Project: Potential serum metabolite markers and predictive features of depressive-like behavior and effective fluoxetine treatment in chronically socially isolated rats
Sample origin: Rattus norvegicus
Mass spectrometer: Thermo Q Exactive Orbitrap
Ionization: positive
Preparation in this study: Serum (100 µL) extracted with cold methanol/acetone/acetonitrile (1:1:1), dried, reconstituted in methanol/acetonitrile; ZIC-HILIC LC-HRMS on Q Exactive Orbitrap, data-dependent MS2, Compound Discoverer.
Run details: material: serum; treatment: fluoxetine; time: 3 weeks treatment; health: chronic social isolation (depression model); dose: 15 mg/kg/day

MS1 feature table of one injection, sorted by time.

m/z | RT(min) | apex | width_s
208.9902 | 24.12 | 8.6e4 | 37
146.9891 | 24.12 | 4.1e4 | 30
149.9522 | 24.12 | 4.0e4 | 40
151.9490 | 24.12 | 2.6e4 | 40
213.1593 | 24.12 | 2.4e4 | 83
209.9846 | 24.12 | 2.3e4 | 43
150.9850 | 24.12 | 2.0e4 | 23
83.0805 | 24.18 | 3.6e4 | 60
148.9862 | 24.18 | 2.7e4 | 33
132.1016 | 24.34 | 4.9e5 | 13
90.0548 | 24.34 | 4.1e5 | 30
100.0789 | 24.34 | 2.9e4 | 83
155.9933 | 24.34 | 2.1e4 | 73
257.3025 | 24.34 | 2.0e4 | 96
200.1277 | 24.34 | 1.9e4 | 126
84.0572 | 24.40 | 3.8e5 | 17
60.0559 | 24.40 | 2.6e5 | 17
124.0391 | 24.40 | 1.9e5 | 621
115.0944 | 24.40 | 2.2e4 | 479
118.0860 | 24.45 | 1.1e6 | 47
171.1377 | 24.45 | 5.6e4 | 933
269.2103 | 24.45 | 2.8e4 | 476
138.0660 | 24.45 | 2.0e4 | 318
179.0137 | 24.56 | 1.9e4 | 30
74.0964 | 24.73 | 1.6e6 | 20
105.0421 | 24.79 | 8.7e5 | 106
64.0159 | 24.79 | 8.7e5 | 63
123.0550 | 24.79 | 6.2e5 | 47
84.0572 | 24.79 | 4.7e5 | 17
61.0286 | 24.79 | 1.9e5 | 27
250.1769 | 24.79 | 5.1e4 | 239
223.0143 | 24.79 | 3.4e4 | 57
179.0247 | 24.84 | 2.0e4 | 53
83.0520 | 24.95 | 6.6e4 | 26
74.0963 | 25.01 | 1.6e6 | 33
84.0572 | 25.01 | 4.6e5 | 17
60.0446 | 25.01 | 2.8e5 | 110
102.0548 | 25.01 | 2.3e5 | 110
72.0807 | 25.01 | 1.9e5 | 43
137.9982 | 25.06 | 4.8e4 | 47
109.5213 | 25.06 | 1.9e4 | 43
181.9878 | 25.12 | 2.7e5 | 47
196.0035 | 25.12 | 8.9e4 | 50
153.9930 | 25.12 | 6.0e4 | 40
83.0803 | 25.12 | 4.1e4 | 40
132.1016 | 25.17 | 4.8e5 | 30
238.0825 | 25.17 | 2.1e4 | 13
191.1539 | 25.17 | 1.7e4 | 60
124.0823 | 25.23 | 1.7e4 | 130
130.1588 | 25.28 | 5.0e5 | 57
114.0660 | 25.28 | 4.3e5 | 43
74.0599 | 25.28 | 3.6e5 | 50
60.0445 | 25.28 | 2.7e5 | 23
141.1131 | 25.28 | 2.7e5 | 33
133.0631 | 25.28 | 2.5e4 | 57
206.0727 | 25.28 | 2.4e4 | 96
235.0893 | 25.28 | 2.2e4 | 120
236.1636 | 25.28 | 2.2e4 | 27
103.0581 | 25.28 | 2.1e4 | 262
163.1325 | 25.28 | 2.1e4 | 291
165.1118 | 25.28 | 2.0e4 | 226
140.0104 | 25.34 | 1.8e4 | 100
123.0550 | 25.40 | 5.5e5 | 150
83.0740 | 25.40 | 2.2e4 | 96
257.3026 | 25.40 | 2.2e4 | 123
300.2007 | 25.40 | 2.0e4 | 53
96.0572 | 25.40 | 1.9e4 | 163
132.1016 | 25.51 | 5.7e5 | 20
90.0548 | 25.51 | 4.1e5 | 90
74.0599 | 25.51 | 3.7e5 | 17
83.0398 | 25.51 | 5.3e4 | 40
224.0648 | 25.51 | 1.7e4 | 220
72.0807 | 25.56 | 1.9e5 | 20
67.0417 | 25.56 | 1.7e5 | 53
83.0810 | 25.67 | 3.8e4 | 30
100.0789 | 25.67 | 2.4e4 | 20
141.1131 | 25.73 | 2.5e5 | 20
60.0446 | 25.73 | 2.5e5 | 20
238.0824 | 25.73 | 3.0e4 | 90
177.0462 | 25.73 | 2.0e4 | 56
104.1068 | 25.78 | 1.7e6 | 20
83.0402 | 25.78 | 5.4e4 | 50
132.9869 | 25.84 | 2.1e4 | 217
388.2531 | 25.84 | 1.7e4 | 46
60.0558 | 25.95 | 2.5e5 | 84
60.0446 | 25.95 | 2.5e5 | 10
72.0807 | 25.95 | 1.9e5 | 23
89.0789 | 25.95 | 4.8e4 | 797
230.2110 | 25.95 | 3.5e4 | 147
96.0572 | 25.95 | 2.2e4 | 33
97.0633 | 25.95 | 2.0e4 | 137
67.0417 | 26.00 | 1.9e5 | 30
230.2474 | 26.00 | 1.8e4 | 154
73.0840 | 26.11 | 1.7e4 | 107
130.1588 | 26.17 | 5.6e5 | 97
84.0572 | 26.17 | 5.0e5 | 70
83.0577 | 26.17 | 4.1e5 | 27
130.0860 | 26.17 | 3.2e5 | 97
141.1132 | 26.17 | 2.5e5 | 47
100.1118 | 26.17 | 8.3e4 | 672
83.0519 | 26.17 | 6.9e4 | 50
238.0888 | 26.17 | 6.8e4 | 73
133.0632 | 26.17 | 2.3e4 | 43
121.0718 | 26.17 | 2.0e4 | 181
144.9819 | 26.23 | 8.6e5 | 44
74.0600 | 26.23 | 3.5e5 | 44
81.0422 | 26.23 | 5.1e4 | 57
83.0802 | 26.34 | 5.1e4 | 50
100.0788 | 26.40 | 2.3e4 | 30
132.1017 | 26.45 | 5.8e5 | 60
114.0660 | 26.45 | 3.3e5 | 43
82.0480 | 26.45 | 3.1e5 | 54
106.0524 | 26.45 | 4.7e4 | 107
96.0571 | 26.45 | 2.2e4 | 27
191.9617 | 26.45 | 1.7e4 | 50
83.0763 | 26.51 | 2.0e4 | 80
83.0663 | 26.56 | 6.1e4 | 37
83.0401 | 26.56 | 4.5e4 | 64
77.0911 | 26.56 | 1.8e4 | 90
144.9819 | 26.62 | 8.6e5 | 27
239.0966 | 26.62 | 3.4e4 | 63
277.2001 | 26.62 | 2.4e4 | 150
84.0806 | 26.73 | 4.9e5 | 33
83.0523 | 26.73 | 5.6e4 | 60
133.0632 | 26.73 | 2.8e4 | 57
88.0391 | 26.79 | 3.5e5 | 47
108.0680 | 26.79 | 3.2e5 | 110
64.0159 | 26.95 | 6.1e5 | 57
67.0417 | 26.95 | 2.2e5 | 33
60.0446 | 27.01 | 2.7e5 | 74
83.0804 | 27.01 | 4.4e4 | 43
96.0572 | 27.12 | 2.3e4 | 33
72.0807 | 27.18 | 2.0e5 | 27
85.0395 | 27.18 | 2.4e4 | 300
61.0398 | 27.23 | 1.0e6 | 30
144.9819 | 27.23 | 8.9e5 | 30
132.1017 | 27.23 | 6.4e5 | 50
64.0159 | 27.23 | 6.0e5 | 17
84.0806 | 27.23 | 5.4e5 | 37
84.0572 | 27.23 | 5.3e5 | 64
146.9801 | 27.23 | 4.1e5 | 231
90.0548 | 27.23 | 4.0e5 | 124
60.0558 | 27.23 | 1.7e5 | 17
83.0754 | 27.23 | 2.6e4 | 53
232.9882 | 27.23 | 1.9e4 | 70
254.0935 | 27.23 | 1.7e4 | 182
74.0963 | 27.29 | 1.2e6 | 27
116.0704 | 27.29 | 4.9e5 | 70
88.0391 | 27.29 | 4.3e5 | 23
82.0480 | 27.29 | 3.3e5 | 37
133.0632 | 27.29 | 3.4e4 | 40
81.0487 | 27.29 | 2.8e4 | 27
163.1326 | 27.29 | 1.8e4 | 94
83.0397 | 27.34 | 4.6e4 | 43
120.0653 | 27.34 | 4.3e4 | 80
192.9440 | 27.34 | 2.7e4 | 137
84.0573 | 27.46 | 5.4e5 | 17
83.0725 | 27.46 | 2.7e4 | 67
61.0398 | 27.51 | 1.0e6 | 27
106.0524 | 27.51 | 5.3e4 | 60
142.1225 | 27.51 | 2.9e4 | 60
243.0171 | 27.51 | 1.8e4 | 33
83.0520 | 27.57 | 1.0e5 | 43
60.0446 | 27.62 | 5.1e5 | 33
60.0558 | 27.62 | 1.6e5 | 67
83.0684 | 27.62 | 1.1e5 | 30
83.0404 | 27.62 | 6.6e4 | 37
62.0602 | 27.62 | 3.7e4 | 33
127.0725 | 27.62 | 1.7e4 | 200
84.0572 | 27.68 | 6.4e5 | 37
108.0680 | 27.68 | 3.7e5 | 111
67.0417 | 27.68 | 2.2e5 | 33
165.9252 | 27.68 | 3.8e4 | 97
80.0325 | 27.68 | 1.9e4 | 110
105.9532 | 27.68 | 1.8e4 | 50
76.0393 | 27.73 | 5.0e4 | 111
88.0391 | 27.79 | 5.2e5 | 40
223.1061 | 27.79 | 2.2e4 | 44
191.9617 | 27.79 | 1.9e4 | 37
132.1017 | 27.84 | 7.0e5 | 37
67.0417 | 27.84 | 2.5e5 | 47
72.0807 | 27.84 | 1.8e5 | 47
106.0524 | 27.84 | 5.7e4 | 37
82.0526 | 27.84 | 4.7e4 | 67
124.0998 | 27.84 | 3.9e4 | 100
83.0685 | 28.01 | 6.5e4 | 20
81.0472 | 28.18 | 5.2e4 | 57
118.0860 | 28.29 | 1.2e6 | 78
144.9819 | 28.29 | 8.8e5 | 60
84.0806 | 28.29 | 5.4e5 | 14
82.0480 | 28.29 | 3.3e5 | 44
83.0816 | 28.29 | 6.6e4 | 10
240.1055 | 28.29 | 2.6e4 | 17
414.3353 | 28.29 | 2.4e4 | 47
95.0561 | 28.35 | 2.3e4 | 187
133.0632 | 28.46 | 4.0e4 | 44
240.1054 | 28.46 | 3.6e4 | 24
100.0788 | 28.46 | 3.0e4 | 27
232.9882 | 28.46 | 2.1e4 | 91
61.0398 | 28.52 | 1.6e6 | 70
